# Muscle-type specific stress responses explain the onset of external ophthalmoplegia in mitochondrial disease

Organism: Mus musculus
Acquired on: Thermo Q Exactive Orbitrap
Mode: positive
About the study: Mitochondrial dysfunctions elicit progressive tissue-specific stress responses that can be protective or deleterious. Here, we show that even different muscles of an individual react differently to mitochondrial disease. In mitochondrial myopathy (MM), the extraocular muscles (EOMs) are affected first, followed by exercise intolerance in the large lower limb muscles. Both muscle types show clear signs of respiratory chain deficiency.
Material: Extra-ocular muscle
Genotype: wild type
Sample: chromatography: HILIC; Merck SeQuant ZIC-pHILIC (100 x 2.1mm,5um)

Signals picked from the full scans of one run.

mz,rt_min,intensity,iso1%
202.071,11.58,1.6e5,-
188.128,11.58,1.5e5,-
276.119,11.60,1.7e6,11
88.076,11.60,1.6e6,-
150.076,11.60,3.9e5,-
174.016,11.60,2.2e5,-
214.099,11.60,2.2e5,-
133.049,11.60,2.1e5,-
331.002,11.60,1.8e5,-
275.095,11.60,1.6e5,-
353.010,11.60,1.5e5,-
259.092,11.60,1.5e5,-
292.121,11.60,1.4e5,-
248.113,11.60,1.3e5,-
258.117,11.60,1.3e5,-
114.055,11.60,1.2e5,-
205.082,11.62,1.5e6,8
231.026,11.62,1.4e6,8
116.011,11.62,7.6e5,-
195.005,11.62,5.5e5,-
238.092,11.62,5.2e5,-
144.982,11.62,4.7e5,-
302.063,11.62,4.3e5,-
117.066,11.62,3.1e5,-
300.084,11.62,2.6e5,-
160.161,11.62,2.0e5,-
279.159,11.62,1.8e5,-
246.108,11.62,1.7e5,-
160.060,11.62,1.7e5,-
296.135,11.62,1.6e5,-
199.180,11.62,1.4e5,-
405.009,11.62,9.6e4,-
203.114,11.64,2.0e6,11
231.097,11.64,1.2e6,-
150.091,11.64,1.1e6,-
625.115,11.64,1.0e6,18
351.012,11.64,6.6e5,-
314.146,11.64,5.4e5,16
315.059,11.64,4.4e5,-
164.092,11.64,3.9e5,-
